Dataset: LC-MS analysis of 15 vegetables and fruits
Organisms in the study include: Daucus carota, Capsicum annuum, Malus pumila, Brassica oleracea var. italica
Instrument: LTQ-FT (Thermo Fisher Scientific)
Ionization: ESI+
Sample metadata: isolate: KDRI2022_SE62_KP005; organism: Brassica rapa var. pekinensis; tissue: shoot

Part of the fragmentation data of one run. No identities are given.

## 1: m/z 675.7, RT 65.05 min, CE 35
	644.3 [1000]
	657.3 [944]
	645.3 [827]
	658.3 [497]
	643.4 [481]
	646.3 [124]
	616.3 [75]
	617.3 [57]

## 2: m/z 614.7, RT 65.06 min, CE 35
	596.4 [1000]
	597.3 [687]
	316.2 [543]
	410.4 [486]
	605.6 [403]
	517.5 [367]
	570.3 [270]
	549.6 [266]
	554.3 [249]
	507.3 [203]
	449.2 [202]
	383.0 [187]
	422.3 [187]
	501.4 [177]
	403.2 [174]
	433.3 [166]
	353.1 [161]
	312.1 [157]
	577.9 [148]
	488.7 [122]
	485.0 [120]
	384.4 [110]
	525.9 [109]
	586.2 [106]
	335.1 [101]
	541.2 [100]
	249.7 [94]
	333.3 [93]
	534.2 [90]
	427.2 [75]
	512.4 [73]
	570.9 [70]
	423.2 [63]
	292.3 [63]
	308.9 [58]
	569.3 [58]

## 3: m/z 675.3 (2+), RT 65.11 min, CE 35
	657.3 [1000]
	644.3 [992]
	645.3 [566]
	643.3 [452]
	658.4 [325]
	616.2 [127]
	556.9 [47]
	646.3 [45]

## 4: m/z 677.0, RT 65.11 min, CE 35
	645.3 [1000]
	658.3 [749]
	646.3 [610]
	659.3 [432]
	644.4 [374]
	647.3 [105]
	617.4 [74]

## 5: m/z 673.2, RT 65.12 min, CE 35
	655.1 [1000]
	380.9 [697]
	493.3 [617]
	550.6 [581]
	641.0 [495]
	563.7 [465]
	510.3 [440]
	435.2 [399]
	627.6 [398]
	597.3 [398]
	365.5 [391]
	472.2 [389]
	629.9 [387]
	298.8 [377]
	316.4 [335]
	532.4 [301]
	485.1 [292]
	635.0 [270]
	461.0 [269]
	414.0 [227]
	275.3 [219]
	593.4 [208]
	644.9 [207]
	591.9 [187]
	464.4 [185]
	571.9 [173]
	295.2 [153]
	391.2 [153]
	407.3 [152]
	507.3 [151]
	434.2 [141]
	618.0 [122]
	339.3 [119]
	441.2 [119]
	253.1 [77]

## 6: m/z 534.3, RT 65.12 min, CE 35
	184.0 [1000]
	516.2 [631]
	498.5 [103]
	258.2 [72]

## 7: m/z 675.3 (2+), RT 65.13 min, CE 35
	645.3 [1000]
	658.3 [756]
	644.3 [669]
	646.3 [458]
	657.4 [380]
	659.4 [307]
	643.3 [152]
	617.3 [87]
	647.3 [56]

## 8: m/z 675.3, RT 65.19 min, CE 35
	657.3 [1000]
	644.3 [932]
	645.3 [502]
	643.3 [460]
	658.3 [306]
	646.3 [92]
	616.2 [85]
	557.3 [44]
	617.2 [43]

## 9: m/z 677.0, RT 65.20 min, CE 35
	645.3 [1000]
	658.3 [758]
	646.3 [479]
	659.4 [452]
	644.2 [285]
	647.3 [122]
	617.2 [66]
	618.2 [46]

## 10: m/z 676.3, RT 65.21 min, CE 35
	645.3 [1000]
	658.3 [740]
	644.3 [580]
	646.3 [435]
	657.4 [363]
	659.4 [233]
	643.3 [111]
	647.4 [73]
	617.3 [67]
	616.3 [43]

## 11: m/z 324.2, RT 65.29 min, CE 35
	268.1 [1000]

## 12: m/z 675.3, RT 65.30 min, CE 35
	657.3 [1000]
	644.3 [826]
	643.2 [492]
	645.3 [461]
	658.4 [298]
	616.3 [112]
	646.3 [56]
	497.2 [42]

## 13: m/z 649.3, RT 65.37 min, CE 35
	631.1 [1000]
	649.3 [909]
	435.3 [819]
	410.3 [652]
	371.2 [607]
	632.5 [606]
	603.9 [575]
	551.4 [562]
	359.8 [518]
	585.4 [500]
	617.2 [427]
	321.1 [366]
	613.4 [347]
	602.9 [341]
	514.9 [298]
	635.6 [293]
	499.1 [275]
	355.1 [233]
	481.5 [231]
	599.6 [231]
	487.5 [191]
	450.1 [184]
	443.3 [168]
	363.1 [164]
	501.4 [139]
	521.2 [128]
	621.2 [125]
	607.5 [125]
	417.3 [125]
	513.4 [112]
	557.8 [112]
	590.8 [111]
	413.6 [98]

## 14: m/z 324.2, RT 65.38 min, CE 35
	268.1 [1000]

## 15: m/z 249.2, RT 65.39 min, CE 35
	173.1 [1000]
	114.9 [362]
	231.0 [160]
	117.0 [101]
	172.4 [98]
	100.8 [89]
	175.0 [80]

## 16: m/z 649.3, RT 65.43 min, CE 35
	631.1 [1000]
	630.4 [693]
	588.9 [582]
	325.1 [544]
	551.3 [457]
	560.8 [421]
	589.9 [399]
	621.2 [379]
	607.7 [320]
	579.8 [295]
	418.4 [292]
	457.1 [285]
	437.1 [283]
	443.2 [272]
	252.3 [271]
	214.1 [250]
	467.5 [250]
	649.6 [241]
	215.2 [230]
	421.1 [221]
	487.1 [218]
	454.9 [216]
	558.3 [178]
	563.3 [165]
	629.2 [110]
	341.2 [100]
	285.2 [100]
	603.9 [89]

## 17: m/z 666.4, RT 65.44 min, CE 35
	470.2 [1000]
	649.3 [817]
	632.0 [621]
	650.0 [535]
	325.8 [513]
	451.3 [491]
	535.6 [243]
	469.2 [242]
	253.3 [239]
	326.5 [203]
	493.2 [185]
	648.6 [161]
	215.3 [112]
	595.0 [108]
	269.2 [104]
	401.3 [99]
	487.4 [98]
	521.2 [97]
	546.8 [92]
	622.6 [88]
	387.3 [84]
	464.4 [84]
	603.6 [83]
	282.2 [82]
	283.2 [81]
	528.8 [79]
	475.1 [79]
	505.3 [76]
	232.2 [75]
	517.3 [74]
	234.0 [70]
	620.1 [61]
	309.1 [56]
	607.2 [56]
	533.3 [54]
	349.1 [52]

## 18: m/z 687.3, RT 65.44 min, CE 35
	668.8 [1000]
	630.6 [456]
	499.3 [452]
	455.3 [427]
	651.0 [346]
	588.3 [326]
	583.8 [281]
	505.5 [269]
	669.6 [239]
	555.6 [182]
	425.1 [176]
	369.4 [142]
	515.2 [138]
	399.1 [123]
	623.1 [118]
	597.3 [112]
	528.4 [94]
	540.0 [91]
	410.2 [90]
	343.0 [83]
	402.9 [67]
	521.0 [60]
	267.2 [54]
	321.0 [48]
	439.4 [48]
	561.2 [43]

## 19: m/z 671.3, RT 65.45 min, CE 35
	509.3 [1000]
	365.1 [266]
	510.3 [260]
	421.2 [183]
	347.2 [126]
	305.1 [42]

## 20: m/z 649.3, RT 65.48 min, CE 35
	631.2 [1000]
	603.4 [583]
	548.6 [363]
	612.9 [341]
	554.8 [290]
	325.5 [226]
	613.8 [223]
	459.2 [191]
	464.7 [185]
	615.1 [169]
	324.5 [161]
	473.0 [148]
	440.2 [142]
	329.1 [141]
	259.3 [141]
	189.0 [129]
	634.2 [125]
	196.2 [122]
	295.1 [109]
	415.1 [94]
	237.3 [92]
	505.5 [91]
	610.5 [90]
	260.3 [85]
	386.9 [84]
	639.9 [65]
	369.1 [65]
	551.3 [65]
	423.1 [59]
	533.2 [53]

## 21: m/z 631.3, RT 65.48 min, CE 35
	415.3 [1000]
	433.2 [952]
	451.2 [905]
	307.2 [656]
	323.3 [513]
	341.2 [482]
	391.3 [448]
	613.5 [433]
	469.3 [384]
	361.3 [360]
	305.3 [355]
	349.4 [322]
	231.3 [274]
	377.3 [264]
	359.3 [250]
	287.1 [232]
	215.1 [220]
	303.2 [219]
	233.1 [217]
	397.3 [203]
	299.1 [191]
	247.4 [174]
	235.2 [173]
	251.2 [155]
	221.1 [153]
	585.9 [149]
	612.7 [140]
	277.2 [124]
	275.3 [119]
	273.1 [117]
	239.4 [117]
	200.9 [113]
	389.3 [110]
	229.3 [110]
	515.0 [107]
	403.3 [104]

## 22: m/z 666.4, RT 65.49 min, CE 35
	470.3 [1000]
	649.3 [453]
	469.1 [443]
	632.0 [331]
	649.9 [234]
	307.4 [174]
	326.2 [170]
	308.4 [140]
	620.8 [137]
	637.0 [133]
	635.8 [116]
	599.8 [103]
	325.3 [98]
	532.0 [89]
	569.2 [84]
	525.3 [82]
	360.9 [81]
	347.1 [79]
	537.3 [79]
	486.0 [77]
	487.2 [70]
	488.2 [66]
	323.1 [61]
	253.3 [60]
	393.9 [59]
	519.4 [52]
	564.2 [52]
	581.7 [49]
	527.5 [49]
	489.4 [47]
	367.4 [47]
	233.3 [45]
	479.4 [43]
	632.6 [43]

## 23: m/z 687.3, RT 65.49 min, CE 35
	455.1 [1000]
	669.2 [509]
	650.8 [470]
	667.0 [289]
	668.3 [281]
	592.2 [266]
	403.1 [240]
	649.0 [205]
	630.5 [171]
	569.1 [153]
	302.3 [148]
	321.3 [148]
	443.4 [143]
	645.4 [142]
	644.0 [142]
	396.0 [133]
	599.3 [132]
	335.0 [112]
	552.2 [112]
	551.5 [101]
	431.0 [89]
	269.5 [89]
	460.6 [86]
	670.4 [84]
	386.2 [83]
	525.3 [83]
	545.3 [80]
	540.2 [78]
	439.3 [77]
	375.2 [68]
	511.5 [54]

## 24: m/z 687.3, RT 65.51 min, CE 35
	669.2 [1000]
	669.9 [371]
	654.9 [335]
	455.2 [333]
	641.1 [327]
	284.4 [295]
	547.3 [294]
	427.1 [263]
	541.4 [253]
	595.0 [253]
	432.0 [192]
	672.8 [191]
	598.7 [187]
	283.4 [184]
	601.9 [167]
	255.1 [166]
	497.5 [161]
	630.7 [161]
	628.7 [142]
	645.5 [131]
	335.2 [131]
	349.1 [130]
	507.4 [126]
	668.2 [107]
	404.1 [106]
	495.3 [99]
	489.7 [96]
	585.5 [94]
	606.9 [84]
	237.5 [84]
	372.2 [79]
	652.1 [79]
	649.3 [69]
	278.0 [68]
	321.1 [68]
	436.8 [64]

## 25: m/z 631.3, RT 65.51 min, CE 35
	415.3 [1000]
	451.2 [914]
	433.3 [851]
	307.1 [730]
	469.2 [536]
	613.3 [366]
	215.2 [360]
	233.2 [252]
	349.3 [250]
	341.1 [247]
	359.0 [209]
	299.1 [200]
	287.3 [188]
	391.3 [180]
	377.3 [174]
	323.1 [156]
	317.3 [149]
	533.2 [138]
	239.2 [124]
	309.2 [116]
	197.2 [115]
	277.6 [107]
	227.2 [105]
	501.1 [104]
	225.2 [102]
	213.2 [97]
	293.3 [96]
	221.0 [91]
	241.1 [90]
	295.2 [87]
	305.4 [86]
	183.1 [85]
	403.2 [81]
	397.3 [80]
	441.4 [75]
	245.1 [74]

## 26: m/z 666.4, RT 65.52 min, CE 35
	649.3 [1000]
	470.2 [857]
	631.8 [765]
	326.2 [562]
	487.4 [417]
	481.6 [221]
	434.7 [207]
	579.3 [193]
	632.4 [135]
	583.8 [121]
	414.6 [118]
	386.1 [115]
	262.9 [115]
	345.0 [114]
	612.3 [113]
	438.6 [113]
	347.5 [110]
	526.1 [110]
	311.5 [105]
	636.1 [102]
	591.3 [101]
	549.2 [101]
	233.4 [99]
	628.4 [97]
	316.7 [97]
	451.1 [88]
	377.4 [88]
	351.4 [85]
	611.5 [76]
	448.7 [72]
	349.2 [69]
	441.2 [69]
	648.4 [68]
	563.2 [68]
	313.7 [65]
	535.6 [64]

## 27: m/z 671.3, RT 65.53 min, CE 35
	509.3 [1000]
	365.2 [296]
	510.3 [245]
	421.2 [155]
	347.1 [133]
	305.2 [54]

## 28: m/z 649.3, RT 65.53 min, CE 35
	632.6 [1000]
	530.3 [577]
	614.8 [493]
	592.2 [444]
	623.4 [372]
	631.8 [337]
	615.7 [301]
	470.5 [299]
	366.3 [299]
	636.2 [260]
	559.3 [189]
	253.0 [183]
	532.0 [180]
	577.7 [156]
	464.9 [121]
	534.2 [114]
	354.0 [104]
	456.1 [96]
	488.1 [95]
	590.1 [91]
	616.4 [90]
	608.7 [87]
	564.0 [87]
	412.9 [81]
	613.5 [79]
	547.4 [71]
	573.3 [62]
	571.2 [62]

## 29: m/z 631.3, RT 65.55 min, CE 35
	451.3 [1000]
	433.3 [437]
	415.3 [409]
	307.2 [405]
	341.2 [311]
	253.1 [159]
	275.3 [157]
	305.2 [156]
	349.2 [151]
	391.0 [145]
	323.1 [144]
	621.5 [137]
	377.4 [129]
	469.1 [126]
	359.1 [120]
	239.3 [117]
	397.3 [117]
	613.3 [112]
	215.1 [109]
	622.5 [94]
	361.3 [93]
	325.1 [92]
	271.0 [82]
	231.1 [81]
	317.3 [78]
	289.3 [78]
	207.1 [78]
	249.1 [76]
	387.2 [76]
	197.1 [75]
	183.0 [73]
	227.2 [71]
	277.4 [70]
	267.1 [69]
	612.6 [68]
	381.4 [67]

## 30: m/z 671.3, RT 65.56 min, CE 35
	509.3 [1000]
	365.1 [281]
	510.4 [203]
	421.2 [177]
	347.1 [129]

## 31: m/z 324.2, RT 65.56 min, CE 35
	268.1 [1000]

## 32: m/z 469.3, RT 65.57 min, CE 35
	307.2 [1000]
	451.4 [456]
	415.2 [284]
	215.2 [278]
	450.7 [232]
	433.2 [217]
	233.2 [213]
	341.2 [173]
	377.2 [140]
	281.2 [139]
	409.1 [135]
	181.0 [129]
	323.2 [115]
	159.2 [114]
	423.4 [103]
	349.3 [97]
	183.1 [94]
	263.3 [93]
	255.2 [92]
	271.2 [90]
	203.1 [88]
	144.9 [83]
	452.3 [82]
	173.1 [81]
	411.3 [80]
	249.4 [79]
	275.2 [74]
	213.0 [72]
	205.3 [70]
	305.3 [67]
	251.4 [66]
	427.3 [64]
	317.0 [64]
	295.4 [61]
	171.2 [58]
	335.7 [57]

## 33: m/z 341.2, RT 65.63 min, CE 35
	325.2 [1000]
	307.2 [44]

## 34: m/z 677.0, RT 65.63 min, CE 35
	657.9 [1000]
	645.4 [792]
	646.4 [624]
	658.5 [423]
	644.4 [362]
	561.1 [241]
	659.2 [227]
	641.2 [171]
	559.3 [149]
	357.3 [147]
	610.1 [143]
	586.7 [143]
	425.2 [137]
	250.7 [133]
	497.1 [127]
	518.3 [123]
	556.0 [117]
	368.2 [111]
	399.3 [106]
	517.5 [100]
	395.5 [95]
	602.8 [87]
	631.3 [85]
	649.3 [81]
	370.9 [80]
	639.9 [71]
	592.2 [67]
	515.0 [64]
	632.0 [64]
	420.8 [60]
	458.1 [59]
	503.2 [52]
	379.2 [44]

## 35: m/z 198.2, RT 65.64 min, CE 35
	82.9 [1000]
	97.0 [969]
	68.9 [617]
	94.9 [583]
	120.9 [541]
	92.8 [540]
	80.9 [521]
	99.9 [444]
	180.0 [407]
	107.0 [401]
	110.9 [341]
	114.0 [329]
	128.0 [307]
	152.0 [239]
	135.0 [238]
	125.0 [225]
	85.8 [224]
	78.9 [222]
	156.0 [205]
	66.9 [143]
	109.0 [129]
	142.0 [120]
	71.8 [114]
	71.1 [108]
	124.0 [108]
	123.1 [104]
	181.0 [103]
	163.2 [102]
	110.1 [97]
	170.0 [86]
	137.9 [71]
	69.9 [71]
	84.8 [64]
	113.3 [61]
	95.9 [59]
	98.9 [55]

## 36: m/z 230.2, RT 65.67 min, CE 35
	212.1 [1000]

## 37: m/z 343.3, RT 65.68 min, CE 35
	325.2 [1000]
	307.2 [40]

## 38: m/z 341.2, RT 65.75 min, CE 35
	325.2 [1000]

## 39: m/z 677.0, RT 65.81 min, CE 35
	658.3 [1000]
	567.3 [368]
	488.8 [306]
	641.9 [254]
	639.5 [227]
	511.3 [212]
	550.9 [208]
	632.3 [200]
	617.2 [196]
	368.2 [186]
	640.9 [169]
	558.5 [167]
	659.1 [153]
	517.2 [149]
	342.3 [147]
	631.2 [142]
	581.0 [132]
	536.4 [115]
	531.2 [108]
	323.0 [107]
	647.2 [107]
	578.6 [102]
	610.8 [99]
	638.6 [87]
	579.2 [84]
	550.3 [83]
	628.7 [79]
	351.1 [76]
	209.2 [75]
	570.0 [71]
	646.1 [63]
	587.3 [61]
	405.4 [60]
	369.0 [60]
	676.7 [56]
	499.4 [48]

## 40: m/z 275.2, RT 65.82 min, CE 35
	257.1 [1000]
	173.1 [357]
	229.2 [321]
	149.0 [281]
	187.1 [261]
	219.1 [240]
	217.2 [143]
	239.3 [122]
	191.1 [111]
	134.9 [95]
	201.1 [93]
	215.1 [92]
	161.0 [61]
	247.1 [59]
	120.9 [57]
	175.1 [54]
	199.1 [54]
	163.1 [53]
	233.1 [51]
	159.1 [51]
	189.2 [48]
	119.0 [47]
	203.1 [46]
	205.1 [41]
